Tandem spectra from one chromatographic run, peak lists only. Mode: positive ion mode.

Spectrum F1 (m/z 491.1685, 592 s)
95.0834 0.059, 182.9410 0.069, 269.1926 0.112, 287.1948 0.062, 329.2091 0.194, 351.2383 0.058, 390.2613 0.061, 485.2436 0.058, 489.1628 1.000, 489.3517 0.064

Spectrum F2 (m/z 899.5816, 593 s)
187.0751 0.480, 226.9515 1.000, 229.1149 0.512, 313.1798 0.464, 352.8977 0.457, 379.2511 0.433, 395.1907 0.827, 409.7817 0.464, 609.4290 0.480, 897.5319 0.606

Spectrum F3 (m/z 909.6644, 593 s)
178.0949 0.182, 207.9246 0.182, 226.9492 1.000, 327.1165 0.197, 362.9231 0.204, 441.3034 0.312, 459.0730 0.178, 498.9055 0.282, 671.1288 0.253, 907.5511 0.197

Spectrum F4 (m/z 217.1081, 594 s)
107.0825 0.058, 149.1245 0.052, 163.1450 0.053, 163.1628 0.056, 196.1316 0.060, 210.1634 0.061, 217.1045 1.000

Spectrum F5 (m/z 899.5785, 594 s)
158.9673 0.407, 226.9518 1.000, 229.1203 0.472, 243.1364 0.434, 297.1807 0.429, 363.2100 0.407, 397.2379 0.352, 399.2486 0.390, 427.2861 0.324, 562.3574 0.396

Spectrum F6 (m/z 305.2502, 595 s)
226.9468 0.938, 241.1903 0.854, 263.1438 0.750, 303.1660 0.792, 303.1897 0.667, 303.2454 1.000

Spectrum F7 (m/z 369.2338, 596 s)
137.0333 0.100, 207.9769 0.088, 255.1261 0.073, 291.2329 0.073, 301.2231 0.086, 303.2227 0.075, 329.2391 0.078, 333.2499 1.000, 334.2552 0.160, 352.3554 0.143

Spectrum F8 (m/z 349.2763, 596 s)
119.0105 0.229, 124.9929 0.217, 151.0252 0.415, 153.0299 0.356, 178.0715 0.245, 265.2225 0.249, 301.2046 0.573, 303.2144 0.439, 307.2577 0.217, 347.2442 1.000

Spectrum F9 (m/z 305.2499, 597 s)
122.0965 0.321, 124.9451 0.321, 136.1215 0.298, 174.1526 0.473, 212.2371 0.282, 238.0575 0.397, 238.9026 0.282, 303.1067 0.313, 303.1418 1.000, 303.1801 0.397

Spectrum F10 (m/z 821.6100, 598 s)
191.0899 0.093, 226.9541 0.184, 291.0157 0.087, 305.8969 0.095, 333.1194 0.093, 396.3123 0.095, 583.8973 0.089, 772.5123 0.132, 817.5033 0.182, 821.5980 1.000

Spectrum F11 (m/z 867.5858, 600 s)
226.9523 0.098, 301.1435 0.101, 413.2645 1.000, 414.2689 0.166, 477.3176 0.095, 480.5448 0.264, 803.5425 0.181, 850.5654 0.095, 865.6102 0.211, 867.5739 0.212

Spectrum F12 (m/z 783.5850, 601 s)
281.1721 0.034, 393.2972 1.000, 394.3011 0.203, 395.3017 0.041, 413.2652 0.454, 414.2691 0.132

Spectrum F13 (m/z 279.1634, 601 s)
149.0216 1.000, 150.0256 0.165, 150.0472 0.061, 167.0339 0.189, 185.9859 0.052, 187.1030 0.052, 194.0086 0.054, 254.0575 0.087, 254.0787 0.063, 256.0662 0.049

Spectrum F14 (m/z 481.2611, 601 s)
94.0620 0.036, 262.8955 0.035, 301.1404 0.073, 317.0860 0.035, 413.2654 1.000, 413.8838 0.036, 414.2695 0.449, 415.2690 0.070, 415.3205 0.040, 481.2651 0.118

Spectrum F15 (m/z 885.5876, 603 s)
226.9547 0.043, 301.1409 0.031, 413.2657 0.417, 414.2675 0.099, 495.2988 1.000, 496.3034 0.346, 497.3030 0.075

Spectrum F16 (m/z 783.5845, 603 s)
122.0944 0.034, 281.1701 0.036, 301.1480 0.054, 391.2826 0.060, 393.2978 1.000, 394.2982 0.311, 395.2946 0.048, 413.2652 0.582, 414.2690 0.245, 649.4813 0.035

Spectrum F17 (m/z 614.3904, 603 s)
226.9510 1.000, 291.0882 0.657, 321.0040 0.605, 328.9708 0.786, 344.9868 0.853, 346.9913 0.714, 372.1827 0.665, 428.2442 0.676, 457.1136 0.432, 569.2438 0.601

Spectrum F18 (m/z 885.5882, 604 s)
226.9485 0.155, 413.2657 0.689, 414.2666 0.164, 430.9053 0.137, 494.5605 0.134, 495.2972 1.000, 496.3011 0.366, 498.2416 0.165, 498.8968 0.195, 883.5637 0.175

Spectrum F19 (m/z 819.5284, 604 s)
158.9646 0.042, 226.9514 0.048, 429.2391 1.000, 430.2439 0.253, 430.9171 0.041, 431.2390 0.109, 432.2436 0.033

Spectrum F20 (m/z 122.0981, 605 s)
81.0265 0.086, 94.0639 0.095, 103.9572 0.086, 105.9528 0.062, 106.0653 0.378, 107.0728 0.310, 108.0744 0.075, 114.9802 0.063, 118.0626 0.071, 122.0969 1.000

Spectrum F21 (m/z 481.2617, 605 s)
109.0686 0.037, 160.1195 0.045, 262.7825 0.035, 301.1456 0.042, 321.8198 0.037, 413.2662 1.000, 414.2690 0.373, 415.2742 0.071, 441.2888 0.045, 481.2591 0.224

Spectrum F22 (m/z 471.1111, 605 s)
116.0514 0.144, 128.1421 0.082, 131.0891 0.103, 172.1143 0.110, 265.9583 0.116, 288.0461 0.100, 413.2649 0.102, 414.2674 0.158, 469.2177 0.094, 471.1051 1.000

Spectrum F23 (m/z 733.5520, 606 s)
151.0849 0.079, 171.0026 0.077, 226.9501 0.161, 343.2177 0.149, 345.2401 0.090, 347.1639 0.079, 368.2415 0.082, 630.3880 0.085, 731.5065 0.102, 733.5438 1.000

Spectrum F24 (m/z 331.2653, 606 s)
123.0440 0.041, 133.0995 0.032, 178.1699 0.032, 217.1269 0.038, 269.1107 0.031, 271.1614 0.029, 290.8801 0.036, 329.1787 0.040, 329.2441 0.130, 331.2605 1.000

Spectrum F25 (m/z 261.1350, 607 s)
91.0525 0.594, 107.9742 0.623, 161.1334 0.667, 163.8145 0.565, 200.8109 0.710, 243.0794 0.580, 245.2199 1.000, 258.1101 0.667, 259.0990 0.580, 259.2911 0.565

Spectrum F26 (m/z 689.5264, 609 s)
145.1040 0.699, 200.9465 0.936, 226.9515 0.730, 280.1246 0.905, 353.2195 0.762, 447.2609 1.000, 518.2986 0.762, 667.6620 0.746, 685.5646 0.778, 686.8798 0.841

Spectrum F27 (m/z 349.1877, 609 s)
142.9427 0.076, 149.0982 0.079, 167.0883 0.061, 216.9188 0.070, 319.1945 0.060, 347.1309 0.061, 347.1632 0.109, 347.2309 0.068, 347.3077 0.078, 349.1837 1.000

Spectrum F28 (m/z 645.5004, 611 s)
172.1233 0.863, 191.1475 0.955, 226.9498 0.939, 239.1918 0.863, 308.2329 0.818, 325.1840 1.000, 561.4180 0.879, 588.3595 0.879, 643.4104 1.000, 643.4577 0.924

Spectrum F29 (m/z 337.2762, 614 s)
151.0947 0.066, 199.1224 0.080, 205.0372 0.063, 270.9646 0.065, 271.0760 0.073, 295.1714 0.063, 312.2991 0.056, 335.2547 0.107, 335.2917 0.062, 337.2716 1.000

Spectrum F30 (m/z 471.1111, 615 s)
116.0532 0.284, 172.1171 0.360, 205.1961 0.179, 265.2291 0.184, 265.9584 0.161, 427.2861 0.170, 428.2815 0.235, 469.2922 0.375, 469.4080 0.246, 471.1056 1.000

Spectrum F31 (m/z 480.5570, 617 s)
223.9945 0.055, 294.1709 0.064, 301.1401 0.060, 303.1360 0.061, 413.2668 0.225, 414.2654 0.099, 442.3187 0.072, 478.3045 0.068, 478.3646 0.084, 480.5502 1.000

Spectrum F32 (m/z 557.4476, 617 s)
135.1180 0.314, 226.9563 0.327, 269.2344 0.301, 337.1446 0.282, 364.1781 0.263, 377.0263 0.333, 554.3630 1.000, 554.8630 0.615, 555.3286 0.340, 555.3874 0.391

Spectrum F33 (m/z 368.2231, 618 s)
124.0208 0.023, 125.0298 0.028, 138.0380 0.045, 152.0535 0.021, 208.1158 0.025, 222.1298 0.020, 265.1813 0.024, 332.2406 0.109, 333.2433 0.056, 368.2176 1.000

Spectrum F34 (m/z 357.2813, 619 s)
101.9642 0.084, 161.0296 0.100, 188.0594 0.077, 211.2033 0.075, 289.1479 0.084, 338.3549 0.086, 343.1966 0.077, 355.2125 0.138, 355.2795 0.133, 357.2771 1.000

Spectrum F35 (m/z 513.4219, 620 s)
219.1044 0.427, 226.9522 0.503, 242.9268 0.363, 258.1608 0.331, 471.1072 0.815, 473.0990 0.681, 510.3423 0.452, 510.5664 1.000, 510.8573 0.350, 511.3673 0.369

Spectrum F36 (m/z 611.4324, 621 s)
173.1587 0.082, 201.9543 0.087, 226.9479 0.151, 317.2204 0.096, 336.1442 0.085, 525.8589 0.115, 608.5467 0.083, 608.9506 0.087, 609.3624 0.129, 611.4254 1.000

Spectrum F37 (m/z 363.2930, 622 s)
158.9649 0.747, 177.9865 0.119, 226.9515 1.000, 237.2691 0.129, 321.2451 0.114, 360.3830 0.122, 361.1079 0.132, 361.1947 0.239, 361.2345 0.178, 361.2656 0.193

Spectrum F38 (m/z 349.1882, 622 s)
142.1584 0.053, 158.9582 0.059, 160.1335 0.065, 166.1608 0.071, 191.1861 0.072, 203.1438 0.066, 346.2449 0.065, 347.1691 0.077, 347.2543 0.107, 349.1834 1.000

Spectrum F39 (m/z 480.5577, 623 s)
231.0875 0.077, 274.1578 0.082, 295.2026 0.084, 357.1415 0.077, 413.2659 0.133, 439.3622 0.075, 440.2845 0.077, 441.2986 0.245, 478.3553 0.103, 480.5512 1.000

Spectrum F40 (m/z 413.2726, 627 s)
158.9603 0.512, 172.1189 0.575, 277.8995 1.000, 287.0768 0.675, 301.1433 0.762, 342.2122 0.613, 345.2301 0.637, 347.2296 0.600, 349.1865 0.663, 410.7491 0.613

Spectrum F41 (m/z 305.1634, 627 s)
172.1228 0.632, 205.9237 0.402, 212.2336 0.483, 213.2321 0.448, 218.8919 0.437, 302.2800 0.563, 303.1079 0.345, 303.1416 1.000

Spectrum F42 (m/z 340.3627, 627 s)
181.0521 0.616, 277.1735 0.539, 320.2357 0.692, 323.1660 0.723, 326.1788 1.000, 338.3359 0.677

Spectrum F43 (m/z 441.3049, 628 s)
315.1587 1.000, 323.3661 0.318, 371.1612 0.503, 410.2489 0.290, 427.3025 0.357, 438.2393 0.302, 439.1478 0.290, 439.2346 0.385, 439.2818 0.743, 439.3357 0.413

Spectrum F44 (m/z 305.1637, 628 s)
129.0529 0.757, 149.0246 1.000, 156.9145 0.652, 160.9736 0.773, 199.2255 0.591, 219.9913 0.788, 225.1389 0.545, 254.2233 0.561, 303.1419 0.545, 303.2147 0.652

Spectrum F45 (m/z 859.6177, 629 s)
226.9518 0.150, 265.1222 0.084, 316.1711 0.079, 362.9097 0.093, 363.9339 0.082, 441.2968 1.000, 442.2999 0.412, 443.3531 0.086, 456.8371 0.078, 764.0459 0.085

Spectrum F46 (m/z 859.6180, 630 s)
226.9508 0.100, 271.1736 0.042, 294.9329 0.060, 362.9256 0.050, 430.9153 0.055, 441.2963 1.000, 442.3011 0.358, 443.2984 0.090, 483.2297 0.036, 583.8719 0.054

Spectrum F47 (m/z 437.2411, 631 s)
184.8851 0.105, 232.9832 0.130, 252.8802 0.110, 300.9667 0.160, 315.1601 0.112, 372.1959 0.107, 419.3073 0.100, 430.2865 0.105, 435.3463 0.121, 437.2373 1.000

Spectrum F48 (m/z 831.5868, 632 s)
136.1166 0.089, 226.9510 0.219, 275.8965 0.091, 413.2650 0.559, 414.2741 0.191, 441.2953 1.000, 442.3007 0.236, 472.8921 0.102, 823.5617 0.096, 829.5275 0.122

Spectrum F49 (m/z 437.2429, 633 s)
181.1058 0.729, 220.1805 0.695, 257.1351 1.000, 300.9669 0.661, 315.1709 0.644, 320.8023 0.848, 366.7795 0.830, 371.1700 0.627, 381.3461 0.644, 435.3412 0.627

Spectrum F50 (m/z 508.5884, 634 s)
185.9014 0.093, 227.9668 0.107, 248.2092 0.113, 254.2841 0.099, 306.8910 0.138, 336.9213 0.095, 441.2970 1.000, 441.3636 0.168, 442.3008 0.298, 443.3044 0.097

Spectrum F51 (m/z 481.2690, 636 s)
413.2687 0.079, 430.9102 0.032, 441.2983 1.000, 441.8636 0.037, 442.3007 0.243, 475.3057 0.030

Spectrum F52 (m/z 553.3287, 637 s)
481.3639 0.640, 482.3653 0.156, 489.3053 0.043, 517.3403 1.000, 518.3438 0.465, 519.3422 0.229, 520.3411 0.064, 550.6251 0.188, 551.3556 0.156, 551.6331 0.094

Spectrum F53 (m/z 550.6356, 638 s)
481.3643 0.617, 482.3696 0.161, 487.2920 0.034, 517.3425 1.000, 518.3473 0.199, 519.3382 0.108, 531.3357 0.080, 533.3367 0.056, 535.3236 0.041, 550.6280 0.110

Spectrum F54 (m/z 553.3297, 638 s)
481.3647 0.444, 482.3691 0.136, 517.3425 1.000, 518.3459 0.279, 519.3409 0.213, 520.3419 0.061, 550.6288 0.034, 551.3537 0.035

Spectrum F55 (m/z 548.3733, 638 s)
133.1005 0.193, 145.1041 0.182, 481.2633 0.215, 481.3615 0.314, 485.2951 0.409, 487.2876 0.215, 517.3388 1.000, 531.3362 0.604, 532.3390 0.233, 533.3323 0.218

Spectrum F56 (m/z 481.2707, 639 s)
413.2617 0.038, 441.2977 1.000, 442.3005 0.279, 442.9510 0.031, 443.3004 0.051, 459.3030 0.043, 479.3113 0.052

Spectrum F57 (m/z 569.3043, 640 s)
137.9358 0.099, 226.9537 0.450, 362.9250 0.461, 441.3363 0.122, 523.5695 0.127, 533.3223 0.231, 535.3210 0.156, 567.3203 0.115, 567.6342 0.120, 569.2969 1.000

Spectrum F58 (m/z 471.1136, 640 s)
116.0518 0.144, 172.1145 0.329, 279.8969 0.100, 337.1402 0.157, 403.3141 0.087, 433.3380 0.092, 469.2455 0.099, 469.2890 0.087, 469.3855 0.099, 471.1075 1.000

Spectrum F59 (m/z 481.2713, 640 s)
180.0789 0.063, 232.9814 0.064, 240.0044 0.075, 326.3865 0.082, 406.4975 0.072, 413.2724 0.102, 441.2982 1.000, 442.3057 0.313, 460.3661 0.068, 465.2721 0.082

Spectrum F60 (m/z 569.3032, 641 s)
226.9501 0.188, 254.2872 0.077, 294.9417 0.111, 362.9240 0.152, 533.3234 0.187, 534.3172 0.101, 535.3169 0.141, 566.6085 0.080, 567.6391 0.081, 569.2969 1.000

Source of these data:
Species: Cyanobacteria
Instrument: maXis
Preparation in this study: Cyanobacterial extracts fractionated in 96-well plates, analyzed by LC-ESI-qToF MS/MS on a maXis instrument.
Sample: method: LC-ESI-qToF MS/MS, maXis
Project: Cyanobacteria
